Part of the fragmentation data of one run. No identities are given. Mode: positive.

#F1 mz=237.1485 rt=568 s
85.065 14
99.044 15
105.070 14
107.086 8
119.086 11
121.101 33
131.086 18
133.101 37
135.080 6
135.117 10
139.039 8
145.101 7
149.096 6
149.133 20
151.112 8
159.117 19
161.133 11
163.076 8
172.978 7
173.133 90
175.148 11
177.091 7
177.128 52
191.143 30
201.128 13
205.122 11
219.138 67
237.149 100

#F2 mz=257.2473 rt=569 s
89.060 42
103.075 16
140.068 6
145.122 100

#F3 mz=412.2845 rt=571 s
81.070 23
93.070 36
95.049 15
95.086 17
96.081 52
105.070 22
107.086 18
108.081 20
112.076 100
119.086 33
121.065 14
121.101 18
124.076 18
133.101 17
136.076 19
143.086 14
145.101 14
147.117 20
157.102 21
159.117 21
188.107 23
204.102 37
225.164 12
269.190 27
283.206 19
371.184 21
377.272 18
394.274 53

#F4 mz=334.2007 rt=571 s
79.055 8
105.070 5
123.044 19
124.048 9
143.034 7
157.101 5
227.180 6
243.174 8
253.158 5
271.169 12
293.172 5
299.164 12
317.175 100
334.205 13

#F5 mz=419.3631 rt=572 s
91.054 5
95.086 7
105.070 74
107.086 5
117.070 32
122.097 7
131.086 35
143.086 8
145.101 16
149.023 6
157.101 7
159.117 7
173.132 5
187.149 6
201.164 5
355.299 12
367.300 6
384.327 100
401.353 26
419.363 6

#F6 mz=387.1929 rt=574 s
83.049 13
101.060 6
175.016 53
227.047 4
231.078 7
275.067 15
331.130 100

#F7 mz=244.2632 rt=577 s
83.086 11
97.101 6
226.253 100
244.264 15

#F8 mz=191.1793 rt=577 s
79.054 6
83.086 18
91.054 12
93.070 24
95.086 6
105.070 12
107.086 47
109.101 5
119.086 27
120.094 5
121.101 33
133.101 8
135.117 100
149.132 13
191.180 23

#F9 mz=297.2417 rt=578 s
81.070 19
83.050 5
83.086 21
93.070 26
95.086 36
105.070 5
107.085 44
109.065 5
109.101 21
111.081 12
119.086 10
121.101 41
123.117 10
125.096 5
135.117 100
137.133 5
141.091 5
149.133 19
153.128 18
161.133 5
173.133 5
183.138 12
191.180 26
209.190 21
232.928 5
256.264 11
279.232 10
297.241 6

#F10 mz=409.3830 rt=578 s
81.070 74
83.086 25
93.070 27
95.086 100
97.101 9
107.086 39
109.101 74
119.086 23
121.101 40
123.117 55
133.101 24
135.117 46
137.133 48
147.117 26
149.132 35
159.117 21
161.133 28
163.148 23
175.148 27
189.164 28
191.180 16
203.180 32
215.179 13
217.196 17
229.195 18
231.211 16
325.288 8
409.383 75

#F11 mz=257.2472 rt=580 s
75.044 4
89.060 44
103.075 18
145.122 100

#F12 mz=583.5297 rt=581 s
81.070 29
83.086 27
85.101 14
93.070 11
95.086 32
97.065 11
97.101 33
107.086 12
109.102 18
111.081 7
111.117 15
121.101 24
123.117 11
125.097 6
135.117 28
139.112 17
143.107 6
149.133 32
153.128 14
163.148 16
167.143 12
177.164 12
181.159 14
191.180 14
247.242 56
265.253 100
283.263 44
529.502 11

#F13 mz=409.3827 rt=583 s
81.070 69
83.086 20
93.070 25
95.086 100
105.070 15
107.086 37
109.101 73
119.085 25
121.101 54
123.117 42
133.101 31
135.117 39
137.133 37
147.117 24
149.132 33
159.117 15
161.133 25
163.148 25
173.133 17
175.149 15
177.164 15
187.148 14
189.164 21
201.165 17
203.180 27
217.196 17
229.196 17
409.382 81

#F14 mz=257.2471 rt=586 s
89.060 45
101.060 4
103.075 17
109.101 4
145.122 100

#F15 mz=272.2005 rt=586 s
86.097 1
95.086 1
109.101 1
172.952 1
174.128 21
199.136 15
200.144 1
214.159 28
215.167 6
254.247 1
272.201 100

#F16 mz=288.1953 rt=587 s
106.065 11
125.096 37
146.096 34
162.128 20
164.107 9
172.112 9
200.143 100
218.154 56
232.170 27
288.196 40

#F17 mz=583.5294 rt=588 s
81.070 24
83.086 26
85.101 18
93.070 11
95.086 28
97.065 10
97.101 18
101.060 13
107.086 14
109.101 23
111.117 11
121.101 35
123.117 9
125.096 12
135.117 31
139.112 12
149.133 25
153.128 14
163.148 20
167.143 5
177.164 14
181.159 9
185.154 9
247.242 61
265.252 100
283.263 58
447.347 15
529.498 14

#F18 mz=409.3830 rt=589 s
81.070 68
83.086 15
95.086 100
105.070 16
107.086 36
109.101 72
119.085 19
121.101 42
123.117 45
133.101 22
135.117 45
137.133 46
147.117 24
149.133 31
159.117 13
161.133 20
163.148 21
173.133 14
175.148 21
177.163 13
187.148 14
189.164 21
191.180 20
203.179 20
217.196 16
229.194 19
257.226 15
409.383 81

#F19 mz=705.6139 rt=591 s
81.070 4
95.086 5
115.087 100
116.071 12
184.073 7
387.337 5
405.348 24
406.332 6
423.359 17
705.618 25

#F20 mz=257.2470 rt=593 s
89.060 46
103.075 19
145.122 100

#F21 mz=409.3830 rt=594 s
81.070 64
83.086 18
93.070 19
95.086 100
97.101 15
105.070 15
107.086 41
109.101 72
119.085 20
121.101 44
123.117 45
133.101 17
135.117 30
137.132 36
147.117 17
149.132 38
159.117 19
161.133 28
163.148 20
175.148 22
177.164 13
187.148 12
189.164 15
191.180 21
203.179 25
217.196 14
229.195 21
409.384 80

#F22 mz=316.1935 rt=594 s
102.091 6
113.042 6
127.057 9
135.117 10
149.060 13
150.063 12
157.104 6
169.105 100
186.131 26
187.115 4
215.110 96
232.137 49
270.188 11
316.196 7

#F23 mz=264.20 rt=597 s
97.065 13
152.071 9
167.994 100

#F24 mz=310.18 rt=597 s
95.086 7
97.064 5
103.075 6
108.902 6
121.101 9
279.781 6
310.178 100

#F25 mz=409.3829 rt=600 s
81.070 70
83.086 15
93.070 16
95.086 95
105.070 15
107.086 32
109.101 75
121.101 43
123.117 44
133.101 21
135.117 41
137.133 47
147.117 22
149.133 46
159.118 15
161.133 21
163.148 26
175.148 21
177.164 19
187.149 17
189.164 19
191.180 19
203.179 21
217.196 18
229.196 16
231.211 16
271.242 17
409.383 100

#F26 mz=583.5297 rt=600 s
81.070 26
83.086 24
85.101 20
93.070 10
95.086 31
97.101 22
107.086 12
109.101 16
111.080 11
111.117 14
121.101 24
123.117 10
125.096 13
135.117 28
139.112 13
149.133 26
153.128 15
157.123 9
163.148 21
167.143 10
177.164 13
181.159 11
191.179 9
247.242 55
265.253 100
283.263 50
447.346 11
529.496 15

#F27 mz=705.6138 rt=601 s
95.085 5
115.087 100
116.071 10
184.074 7
291.268 4
387.338 5
405.348 24
406.332 8
423.358 14
705.616 24

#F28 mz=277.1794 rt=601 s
147.044 73
165.055 100
203.107 19
221.117 52
259.169 5

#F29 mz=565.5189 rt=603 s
81.070 36
83.086 31
85.101 21
93.070 14
95.086 50
97.065 8
97.101 31
107.086 16
109.101 27
111.081 10
111.117 17
121.101 28
123.117 18
125.096 10
135.117 32
139.112 18
149.133 27
153.129 5
163.148 20
167.143 10
177.164 11
181.159 13
247.242 42
265.253 100
283.264 20
299.164 12
311.234 9
529.496 19

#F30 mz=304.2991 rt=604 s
91.054 43
212.237 27
304.299 100

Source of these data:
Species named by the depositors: Pseudonitzschia
Acquired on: Q-Exactive
Data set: Pseudonitzschia Metabolomes
Tags: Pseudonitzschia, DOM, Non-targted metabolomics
